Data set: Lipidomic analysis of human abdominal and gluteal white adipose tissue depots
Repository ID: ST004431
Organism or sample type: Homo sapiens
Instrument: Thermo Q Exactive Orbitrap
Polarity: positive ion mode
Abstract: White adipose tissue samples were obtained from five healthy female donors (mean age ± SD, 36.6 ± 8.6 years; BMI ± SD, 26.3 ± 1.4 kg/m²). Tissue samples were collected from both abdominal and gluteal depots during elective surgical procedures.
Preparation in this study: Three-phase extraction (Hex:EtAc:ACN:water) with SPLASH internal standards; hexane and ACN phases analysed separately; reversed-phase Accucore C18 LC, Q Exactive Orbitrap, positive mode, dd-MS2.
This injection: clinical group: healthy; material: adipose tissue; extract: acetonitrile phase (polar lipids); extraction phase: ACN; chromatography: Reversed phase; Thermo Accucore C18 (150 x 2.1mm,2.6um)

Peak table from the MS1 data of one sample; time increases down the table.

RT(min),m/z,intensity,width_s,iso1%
9.29,715.576,1.4e5,19,-
9.33,631.493,2.3e5,13,-
9.33,822.602,1.6e5,16,-
9.33,714.544,1.2e5,37,-
9.33,782.610,8.9e4,11,-
9.33,370.295,6.5e4,80,-
9.33,432.333,5.8e4,37,-
9.38,778.537,5.2e5,24,51
9.38,999.517,5.2e5,11,50
9.38,771.574,4.2e5,38,-
9.38,766.536,3.5e5,11,-
9.38,854.571,2.6e5,13,56
9.38,760.202,2.5e5,16,-
9.38,1067.505,2.5e5,11,-
9.38,719.571,2.1e5,13,-
9.38,794.570,2.1e5,38,-
9.38,761.203,1.9e5,16,-
9.38,626.537,1.8e5,16,-
9.38,740.523,1.7e5,24,-
9.38,654.568,1.1e5,35,-
9.38,752.605,1.0e5,24,-
9.38,449.361,8.1e4,13,-
9.38,864.765,7.4e4,137,-
9.38,257.191,7.0e4,144,-
9.38,338.342,6.8e4,16,-
9.38,682.599,6.6e4,222,-
9.38,341.233,5.7e4,48,-
9.38,252.051,5.7e4,43,-
9.38,688.525,5.5e4,35,-
9.38,270.316,5.1e4,51,-
9.42,640.588,4.1e5,13,43
9.42,558.474,3.8e5,13,-
9.42,383.316,2.3e5,16,-
9.42,801.586,2.0e5,13,-
9.42,762.201,1.6e5,16,-
9.42,798.644,1.2e5,11,-
9.42,827.600,7.7e4,22,-
9.42,353.269,7.1e4,365,-
9.42,257.100,6.9e4,232,-
9.42,806.649,6.5e4,11,-
9.42,475.310,6.1e4,24,-
9.42,494.354,5.9e4,24,-
9.46,592.458,4.0e5,13,-
9.46,585.356,2.6e5,11,-
9.46,796.631,1.8e5,19,49
9.46,714.508,1.7e5,13,-
9.46,586.505,8.5e4,13,-
9.46,322.186,6.5e4,235,-
9.46,521.658,6.0e4,62,-
9.46,285.243,5.8e4,190,-
9.51,784.512,5.4e5,13,44
9.51,806.493,3.1e5,13,40
9.51,577.520,1.3e5,16,-
9.51,787.605,8.7e4,22,-
9.51,433.367,8.5e4,16,-
9.51,572.848,7.6e4,14,-
9.51,299.222,6.0e4,211,-
9.51,261.093,5.9e4,142,-
9.51,374.064,5.5e4,11,-
9.51,866.780,5.2e4,27,-
9.55,786.543,2.9e5,24,53
9.55,590.599,8.5e4,11,-
9.55,308.280,7.2e4,179,-
9.55,651.867,6.7e4,14,-
9.55,647.384,6.0e4,21,-
9.55,490.871,5.7e4,11,-
9.60,834.527,5.0e5,14,50
9.60,856.509,2.6e5,11,-
9.60,860.542,1.6e5,11,-
9.64,675.415,1.1e5,24,-
9.64,410.857,8.0e4,11,-
9.64,702.864,7.6e4,14,-
9.64,601.442,7.0e4,24,-
9.69,772.578,1.1e5,32,-
9.69,670.458,1.0e5,11,-
9.69,850.787,9.3e4,232,-
9.74,793.593,5.0e5,14,-
9.74,862.626,3.7e5,11,-
9.74,752.559,2.8e5,14,-
9.74,808.664,1.9e5,16,-
9.74,937.674,9.7e4,35,-
9.74,940.693,9.4e4,27,-
9.74,342.374,8.3e4,264,-
9.78,898.554,4.5e5,13,56
9.78,854.489,3.4e5,13,52
9.78,846.541,3.0e5,11,-
9.78,778.062,2.9e5,11,-
9.78,603.535,2.9e5,13,-
9.78,813.497,1.8e5,11,-
9.78,934.735,1.7e5,73,-
9.78,277.129,1.3e5,344,-
9.78,851.504,1.1e5,11,-
9.78,888.517,1.0e5,13,-
9.78,255.232,9.1e4,444,-
9.78,370.129,7.3e4,230,-
9.82,783.514,5.3e5,11,-
9.82,889.529,5.2e5,13,32
9.82,861.531,4.7e5,13,26
9.82,739.597,3.2e5,11,-
9.82,940.526,2.4e5,16,-
9.82,929.519,2.2e5,13,-
9.82,796.508,2.0e5,11,-
9.82,828.615,1.9e5,11,-
9.82,845.506,1.6e5,11,-
9.82,755.038,1.5e5,16,-
9.82,771.619,1.5e5,16,-
9.82,792.632,1.1e5,11,-
9.82,298.246,9.9e4,49,-
9.82,268.212,8.9e4,331,-
9.82,261.112,8.8e4,245,-
9.82,270.215,7.9e4,222,-
9.87,744.495,4.4e5,13,55
9.87,532.471,3.4e5,11,-
9.87,510.489,2.8e5,11,-
9.87,779.578,1.3e5,22,-
9.87,856.583,1.2e5,24,-
9.87,300.202,1.0e5,384,-
9.87,469.393,9.5e4,104,-
9.87,263.237,8.6e4,261,-
9.87,294.241,8.0e4,99,-
9.91,385.347,4.5e5,11,-
9.91,955.759,1.8e5,105,60
9.91,344.229,1.3e5,480,-
9.91,526.362,9.9e4,158,-
9.91,315.254,8.4e4,216,-
9.91,586.542,7.7e4,238,-
9.96,558.487,5.3e5,11,-
9.96,751.573,4.3e5,13,47
9.96,754.573,3.9e5,11,62
9.96,942.542,1.9e5,16,-
9.96,767.065,1.4e5,16,-
9.96,256.264,1.1e5,49,-
9.96,432.281,1.1e5,225,-
9.96,255.159,9.6e4,43,-
10.00,792.550,4.2e5,30,142
10.00,891.547,3.7e5,11,-
10.00,768.046,3.6e5,13,-
10.00,806.062,3.5e5,16,-
10.00,922.480,1.3e5,35,90
10.00,932.719,1.3e5,73,-
10.05,864.516,3.3e5,16,-
10.05,878.520,3.1e5,19,-
10.05,838.558,3.1e5,13,-
10.05,900.504,2.7e5,13,80
10.05,1052.502,2.2e5,16,-
10.05,265.180,1.4e5,67,-
10.05,907.500,1.3e5,24,-
10.05,571.461,1.1e5,38,-
10.05,950.803,1.1e5,30,-
10.09,836.543,4.9e5,13,43
10.09,984.514,3.7e5,16,-
10.09,522.598,3.2e5,30,50
10.09,784.487,3.2e5,16,58
10.09,939.691,2.2e5,62,-
10.09,820.584,1.8e5,32,-
10.09,974.485,1.5e5,11,-
10.09,275.258,1.4e5,40,-
10.09,328.249,1.1e5,411,-
10.09,460.364,9.9e4,46,-
10.09,521.659,9.0e4,24,-
10.14,941.704,1.4e5,81,-
10.18,936.750,1.3e5,49,-
10.23,497.457,9.1e4,16,-
10.23,356.910,8.6e4,27,-
10.27,519.439,2.0e5,38,-
10.32,730.574,3.1e5,14,-
10.32,764.520,2.7e5,13,50
10.32,833.587,2.6e5,16,-
10.32,464.374,1.2e5,30,-
10.32,502.375,1.2e5,1291,-
10.32,629.555,9.7e4,59,-
10.32,414.183,8.6e4,24,-
10.37,778.074,3.8e5,11,96
10.37,819.609,3.2e5,27,-
10.37,760.488,2.8e5,11,-
10.37,531.487,2.5e5,14,-
10.37,822.601,1.9e5,27,-
10.37,376.307,1.3e5,631,-
10.37,804.589,1.2e5,11,-
10.37,527.404,8.9e4,19,-
10.41,776.098,5.1e5,11,-
10.41,860.571,4.9e5,14,40
10.41,856.543,4.1e5,14,51
10.41,911.570,3.9e5,16,45
10.41,782.078,3.5e5,11,-
10.41,791.080,3.3e5,11,-
10.41,751.603,2.3e5,16,-
10.41,764.605,1.8e5,11,-
10.41,979.560,1.7e5,11,-
10.41,640.896,1.3e5,27,-
10.41,779.578,1.1e5,14,-
10.41,940.693,1.0e5,40,-
10.41,674.411,9.7e4,59,-
10.41,644.496,8.7e4,24,-
10.41,288.253,7.9e4,22,-
10.45,712.527,4.3e5,13,38
10.45,429.373,4.2e5,13,-
10.45,442.302,1.2e5,30,-
10.45,281.174,8.4e4,27,-
10.50,769.556,3.2e5,16,-
